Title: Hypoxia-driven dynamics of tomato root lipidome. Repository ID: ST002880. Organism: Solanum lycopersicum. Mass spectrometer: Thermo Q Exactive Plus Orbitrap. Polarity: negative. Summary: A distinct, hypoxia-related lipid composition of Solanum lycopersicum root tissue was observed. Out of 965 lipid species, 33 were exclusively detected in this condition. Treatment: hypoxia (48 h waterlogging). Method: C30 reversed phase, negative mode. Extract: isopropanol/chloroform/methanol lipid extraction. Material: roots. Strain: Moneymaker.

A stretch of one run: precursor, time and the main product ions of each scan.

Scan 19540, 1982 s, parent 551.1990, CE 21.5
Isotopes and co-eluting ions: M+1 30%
68.994[0.102]
112.984[1.000]

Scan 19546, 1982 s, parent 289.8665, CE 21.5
52.436[0.028]
59.857[0.030]
70.837[0.167]
89.713[0.029]
137.375[0.028]
139.501[0.030]
163.889[0.092]
187.096[0.031]
257.876[1.000]

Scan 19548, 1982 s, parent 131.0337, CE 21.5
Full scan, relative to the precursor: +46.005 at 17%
85.064[0.512]
87.044[1.000]
99.017[0.156]
99.925[0.220]
113.925[0.434]
131.034[0.637]

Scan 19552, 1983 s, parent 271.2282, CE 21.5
59.012[0.021]
68.994[0.038]
112.984[1.000]
226.978[0.031]
271.228[0.762]

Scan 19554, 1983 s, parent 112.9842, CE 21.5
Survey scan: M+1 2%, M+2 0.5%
59.049[0.022]
68.994[1.000]
112.984[0.099]

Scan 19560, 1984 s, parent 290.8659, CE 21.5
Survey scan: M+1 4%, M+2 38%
112.984[0.020]
164.888[0.118]
258.847[0.026]
258.876[1.000]
258.905[0.022]
290.864[0.024]

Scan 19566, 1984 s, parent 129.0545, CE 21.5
52.070[0.205]
61.987[0.391]
71.069[0.684]
71.073[0.421]
85.028[1.000]
90.909[0.207]
97.054[0.196]
114.085[0.220]
129.055[0.299]

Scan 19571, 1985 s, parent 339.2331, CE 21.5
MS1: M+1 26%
163.112[0.035]
339.233[1.000]

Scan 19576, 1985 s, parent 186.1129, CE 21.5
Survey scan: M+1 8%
99.924[0.020]
112.984[0.033]
115.919[0.023]
116.957[0.021]
125.096[0.506]
142.095[0.017]
142.897[0.124]
158.892[0.207]
160.023[0.018]
186.113[1.000]

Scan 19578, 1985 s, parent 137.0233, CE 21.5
93.033[1.000]
93.044[0.301]
94.028[0.096]
108.020[0.241]
137.023[0.846]

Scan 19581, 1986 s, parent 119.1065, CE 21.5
61.987[0.570]
70.912[1.000]
70.916[0.410]
100.924[0.582]
101.923[0.231]
107.945[0.216]

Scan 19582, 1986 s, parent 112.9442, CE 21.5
68.994[1.000]
